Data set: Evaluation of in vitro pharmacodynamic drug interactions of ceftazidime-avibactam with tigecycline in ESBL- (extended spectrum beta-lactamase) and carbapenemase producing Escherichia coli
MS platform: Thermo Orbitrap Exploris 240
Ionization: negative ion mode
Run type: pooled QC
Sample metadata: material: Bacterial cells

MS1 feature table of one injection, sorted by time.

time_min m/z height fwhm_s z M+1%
13.93 433.1321 1.3e5 12 1 25
13.95 427.1241 4.2e5 9 1 16
13.96 487.1355 1.2e5 7 - -
13.96 78.9591 9.2e4 29 - -
13.97 411.1504 9.2e5 9 1 17
13.97 73.0296 4.9e5 12 - -
13.97 89.0245 3.7e5 21 - -
13.97 779.3424 3.4e5 5 1 34
13.97 149.0093 1.2e5 7 - -
13.97 97.2931 1.0e5 6 - -
13.97 487.1453 7.4e4 7 - -
13.98 505.9887 1.2e6 10 1 12
13.98 445.0881 3.3e5 6 1 19
13.98 205.0356 3.2e5 9 - -
13.98 426.0228 2.2e5 11 - -
13.98 263.4756 2.0e5 7 2 25
13.98 489.0935 1.8e5 6 1 21
13.98 801.3247 1.6e5 6 1 42
13.98 106.0412 1.3e5 3 - -
13.98 170.0920 8.8e4 273 - -
13.98 314.9657 7.6e4 8 - -
13.99 61.0182 2.2e6 3 - -
13.99 191.0200 8.0e5 7 1 8
13.99 817.2985 8.4e4 6 1 29
13.99 87.0088 7.8e4 21 - -
13.99 587.9790 7.6e4 9 1 26
14.00 83.0252 4.4e5 13 - -
14.00 236.9882 3.2e5 9 - -
14.00 115.0038 1.6e5 36 - -
14.00 235.9918 9.7e4 7 - -
14.00 386.1215 7.3e4 6 - -
14.01 341.1472 9.4e4 6 1 22
14.02 137.1047 1.5e5 308 - -
14.02 449.1062 1.2e5 11 1 18
14.02 527.9706 9.1e4 12 - -
14.03 61.0182 2.1e6 2 - -
14.05 194.9060 1.8e6 7 - -
14.05 195.9060 2.3e5 14 - -
14.06 236.9530 3.1e5 15 - -
14.07 61.0181 1.9e6 3 - -
14.12 61.0182 1.9e6 3 - -
14.12 402.0116 8.2e5 7 1 10
14.12 65.0146 1.8e5 36 - -
14.12 423.9935 7.9e4 7 - -
14.12 273.8833 7.8e4 11 - -
14.13 272.8834 3.2e5 11 - -
14.14 194.9061 1.7e6 6 - -
14.14 134.8948 4.5e5 6 - -
14.14 156.9911 3.8e5 22 - -
14.14 313.9312 2.4e5 11 - -
14.14 286.9121 1.8e5 11 - -
14.14 275.0887 1.5e5 7 1 13
14.14 314.9307 8.1e4 12 - -
14.15 141.0171 2.1e6 17 - -
14.15 61.0182 2.0e6 4 - -
14.15 208.9348 4.7e5 11 - -
14.20 61.0182 1.9e6 3 - -
14.20 604.0701 2.2e5 4 1 17
14.21 184.9858 5.3e5 36 - -
14.21 620.0535 3.0e5 6 1 19
14.21 337.0782 8.3e4 6 - -
14.21 402.9955 7.3e4 7 - -
14.22 73.0296 4.6e5 14 - -
14.23 61.0182 2.1e6 3 - -
14.26 83.0252 4.2e5 8 - -
14.26 359.2569 1.8e5 8 - -
14.26 106.0412 1.1e5 3 - -
14.27 178.1214 6.5e5 9 - -
14.27 131.0828 2.0e5 9 1 7
14.27 375.2188 1.2e5 9 - -
14.27 575.3649 1.2e5 7 - -
14.27 395.2337 1.1e5 8 - -
14.27 160.0825 9.1e4 14 - -
14.27 255.1077 8.8e4 14 1 17
14.27 397.2128 8.7e4 9 - -
14.28 136.0995 7.5e5 9 - -
14.28 381.2390 2.5e5 9 - -
14.28 180.1217 1.7e5 9 - -
14.28 539.3883 1.6e5 6 - -
14.28 569.3448 9.7e4 8 - -
14.29 742.0679 5.6e5 7 1 26
14.29 162.0982 2.0e5 9 - -
14.29 533.3682 1.2e5 6 - -
14.29 353.2368 9.6e4 8 - -
14.30 261.1277 3.4e5 14 - -
14.30 277.1016 1.1e5 13 - -
14.31 73.0296 4.7e5 10 - -
14.32 155.0019 6.6e5 32 - -
14.34 89.0245 3.3e5 21 - -
14.35 179.1274 1.3e5 3 - -
14.37 237.0833 1.1e5 18 - -
14.42 146.9661 6.4e5 14 - -
14.42 65.0146 1.6e5 4 - -
14.43 141.0171 2.0e6 7 - -
14.43 61.0182 1.9e6 3 - -
14.43 83.0251 3.9e5 10 - -
14.45 194.9060 1.0e6 7 - -
14.45 96.9697 2.3e5 182 - -
14.47 65.0146 2.4e5 6 - -
14.47 166.9753 1.4e5 3 - -
14.48 83.0252 3.8e5 10 - -
14.51 73.0296 4.4e5 6 - -
14.52 61.0181 2.0e6 7 - -
14.53 78.9591 2.8e5 4 - -
14.54 141.0171 1.9e6 6 - -
14.55 611.1446 2.8e5 6 1 23
14.55 136.8919 1.3e5 16 - -
14.56 305.0690 3.8e5 6 2 21
14.57 61.0182 2.0e6 4 - -
14.57 166.9753 7.0e5 4 1 3
14.57 134.8948 4.2e5 14 - -
14.57 195.9060 2.9e5 9 - -
14.57 192.9116 9.7e4 9 - -
14.58 78.9591 5.5e5 3 - -
14.58 191.0200 4.0e5 6 1 7
14.58 205.0356 2.6e5 5 1 7
14.58 244.9527 1.1e5 5 - -
14.59 65.0146 1.9e5 21 - -
14.59 444.0566 1.5e5 26 - -
14.59 783.2188 1.2e5 6 2 67
14.60 61.0182 2.0e6 3 - -
14.60 166.9753 7.0e5 5 1 3
14.60 246.0621 6.4e5 8 1 10
14.60 442.0176 5.1e5 9 - -
14.60 228.0516 2.7e5 8 1 12
14.60 482.9617 2.2e5 11 1 12
14.60 304.0612 9.6e4 6 - -
14.62 83.0252 3.9e5 16 - -
14.62 156.9911 3.7e5 11 - -
14.63 155.0019 7.1e5 27 - -
14.64 61.0182 1.9e6 3 - -
14.65 61.0182 2.0e6 4 - -
14.69 172.9581 6.9e5 3 - -
14.69 325.0839 2.0e5 8 1 13
14.69 146.1018 1.5e5 7 1 7
14.69 227.1016 1.5e5 10 1 12
14.69 319.0638 1.2e5 6 - -
14.69 160.0825 1.1e5 9 - -
14.69 249.0956 1.0e5 11 - -
14.69 209.0772 9.4e4 11 - -
14.70 233.1216 3.1e5 11 - -
14.70 150.1152 2.3e5 8 - -
14.72 61.0182 2.0e6 7 - -
14.72 146.9661 9.2e5 17 - -
14.72 236.0962 1.1e5 8 - -
14.75 346.0273 7.4e4 32 - -
14.78 133.0144 1.9e6 8 - -
14.81 630.1039 9.2e4 6 2 52
14.83 61.0182 1.9e6 4 - -
14.83 579.0271 8.6e5 6 1 16
14.83 402.9956 2.5e5 6 1 10
14.83 601.0092 1.5e5 6 1 12
14.84 83.0252 3.9e5 5 - -
14.84 289.0101 1.6e5 6 - -
14.85 141.0171 1.9e6 8 - -
14.86 61.0182 2.0e6 6 - -
14.86 355.9785 8.9e4 31 1 21
14.92 61.0182 1.9e6 3 - -
14.93 141.0171 1.8e6 4 - -
14.93 146.9661 8.1e5 7 - -
14.97 61.0182 1.8e6 3 - -
14.98 61.9891 1.3e5 2 - -
14.99 141.0171 1.9e6 2 - -
15.00 83.0252 4.1e5 8 - -
15.01 194.9060 1.2e6 19 - -
15.02 61.0182 1.9e6 4 - -
15.03 764.1981 9.3e4 6 2 55
15.06 763.6965 1.7e5 7 1 30
15.06 132.8680 1.3e5 39 - -
15.09 61.0182 2.1e6 3 - -
15.09 133.0144 1.7e6 14 - -
15.09 73.0296 4.8e5 58 - -
15.09 66.1855 2.4e5 4 - -
15.09 66.2413 8.1e4 4 - -
15.11 235.9537 2.3e5 229 - -
15.12 165.0195 3.4e5 38 - -
15.12 179.0384 1.7e5 32 - -
15.13 83.0252 4.7e5 16 - -
15.14 61.0181 2.1e6 4 - -
15.14 141.0171 1.9e6 7 - -
15.14 134.8948 5.0e5 8 - -
15.14 615.1427 2.3e5 7 1 16
15.14 636.6232 1.9e5 9 2 51
15.15 194.9060 1.9e6 12 - -
15.15 155.0020 7.6e5 36 - -
15.15 625.6323 3.1e5 10 2 54
15.15 136.8919 1.4e5 19 - -
15.15 633.6189 8.7e4 8 2 56
15.16 133.0144 2.2e6 4 - -
15.16 191.0199 4.4e5 5 1 7
15.16 205.0355 3.9e5 6 1 8
15.16 66.1856 3.8e5 6 - -
15.16 617.6454 3.5e5 9 2 47
15.16 306.0768 1.9e5 9 1 12
15.16 66.2413 1.6e5 5 - -
15.16 644.6100 9.3e4 10 1 26
15.17 606.6546 9.9e5 8 2 45
15.17 614.6412 4.5e5 9 1 25
15.17 628.6362 1.3e5 9 2 54
15.17 158.9393 1.3e5 21 - -
